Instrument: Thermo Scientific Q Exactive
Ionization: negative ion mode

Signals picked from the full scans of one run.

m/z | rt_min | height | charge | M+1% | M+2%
119.017 | 15.08 | 4.3e6 | - | - | -
387.270 | 15.08 | 2.1e6 | - | - | -
962.048 | 15.08 | 1.8e6 | - | - | -
469.028 | 15.09 | 1.6e8 | 1 | 13 | 3
716.041 | 15.09 | 9.9e6 | - | - | -
920.044 | 15.09 | 2.9e6 | 1 | 24 | -
799.045 | 15.09 | 1.6e6 | - | - | -
291.007 | 15.09 | 1.3e6 | - | - | -
973.027 | 15.09 | 1.1e6 | 1 | 33 | -
223.020 | 15.10 | 2.2e8 | - | - | -
756.039 | 15.10 | 3.7e6 | - | - | -
635.039 | 15.10 | 3.2e6 | 1 | 19 | -
727.018 | 15.10 | 3.0e6 | 2 | 46 | -
985.007 | 15.10 | 2.6e6 | 1 | 31 | -
591.024 | 15.10 | 1.4e6 | - | - | -
604.013 | 15.10 | 1.1e6 | - | - | -
881.048 | 15.10 | 9.7e5 | 1 | 14 | -
140.962 | 15.10 | 1.3e7 | - | - | -
850.022 | 15.10 | 2.4e6 | 1 | 24 | -
645.015 | 15.10 | 2.1e6 | - | - | -
932.025 | 15.10 | 1.5e6 | 1 | 38 | -
740.002 | 15.10 | 1.3e6 | - | - | -
697.997 | 15.10 | 1.3e6 | 2 | 48 | -
222.913 | 15.13 | 2.0e6 | - | - | -
140.963 | 15.13 | 1.3e7 | 1 | 4 | -
78.959 | 15.14 | 2.1e6 | - | - | -
509.021 | 15.14 | 4.3e6 | - | - | -
402.999 | 15.14 | 3.7e6 | 1 | 13 | -
305.190 | 15.14 | 1.8e6 | 1 | 7 | -
387.264 | 15.14 | 1.3e6 | - | - | -
553.011 | 15.14 | 9.8e5 | - | - | -
223.125 | 15.15 | 1.7e6 | - | - | -
141.070 | 15.15 | 1.1e7 | - | - | -
140.964 | 15.16 | 8.2e6 | - | - | -
427.018 | 15.16 | 7.4e6 | - | - | -
127.001 | 15.16 | 2.7e6 | - | - | -
222.916 | 15.16 | 1.3e6 | - | - | -
615.995 | 15.17 | 1.4e6 | - | - | -
492.990 | 15.18 | 4.0e6 | - | - | -
346.019 | 15.18 | 1.5e6 | - | - | -
428.022 | 15.18 | 9.4e5 | - | - | -
389.290 | 15.19 | 1.2e6 | 1 | 24 | -
156.990 | 15.24 | 3.1e6 | 1 | 6 | -
328.984 | 15.24 | 2.1e6 | 1 | 9 | -
141.071 | 15.25 | 6.6e6 | - | - | -
246.981 | 15.25 | 2.4e6 | 1 | 8 | -
75.008 | 15.25 | 1.1e6 | - | - | -
119.017 | 15.26 | 1.7e7 | - | - | -
179.038 | 15.26 | 1.3e7 | 1 | 6 | 4
143.991 | 15.26 | 3.4e6 | - | - | -
221.030 | 15.27 | 2.3e6 | - | - | -
154.062 | 15.28 | 3.5e6 | 1 | 7 | -
263.097 | 15.30 | 1.1e6 | 1 | 13 | -
134.047 | 15.33 | 1.1e6 | - | - | -
140.962 | 15.34 | 4.3e6 | - | - | -
141.072 | 15.34 | 1.4e6 | - | - | -
146.966 | 15.40 | 7.1e6 | - | - | -
126.905 | 15.43 | 4.4e6 | - | - | -
140.963 | 15.45 | 3.0e6 | - | - | -
116.928 | 15.46 | 2.9e6 | - | - | -
141.072 | 15.53 | 1.0e6 | - | - | -
141.071 | 15.60 | 1.8e6 | - | - | -
141.069 | 15.67 | 1.8e6 | - | - | -
141.070 | 15.75 | 1.4e6 | - | - | -
141.071 | 15.78 | 1.1e6 | - | - | -
263.097 | 15.80 | 9.9e5 | 1 | 12 | 5
141.069 | 15.81 | 1.2e6 | - | - | -
141.070 | 15.91 | 9.9e5 | 1 | 4 | 2
133.014 | 16.23 | 5.1e6 | - | - | -
78.959 | 16.30 | 1.1e7 | 1 | 0 | -
75.008 | 16.33 | 1.8e6 | - | - | -
96.969 | 16.34 | 3.4e7 | - | - | -
216.928 | 16.36 | 1.1e6 | - | - | -
191.019 | 16.37 | 2.7e7 | 1 | 7 | -
111.009 | 16.38 | 2.1e6 | - | - | -
194.946 | 16.46 | 2.4e6 | - | - | -
176.936 | 16.47 | 9.7e5 | - | - | -
121.029 | 16.73 | 1.8e6 | - | - | -
131.082 | 16.82 | 2.8e6 | - | - | -
173.104 | 17.28 | 3.0e6 | - | - | -
146.101 | 17.34 | 1.1e6 | - | - | -
145.098 | 17.39 | 1.6e7 | - | - | -
94.980 | 17.57 | 2.2e6 | - | - | -
155.001 | 17.61 | 4.3e6 | - | - | -
201.025 | 17.93 | 1.7e6 | - | - | -
174.947 | 17.96 | 1.1e6 | - | - | -
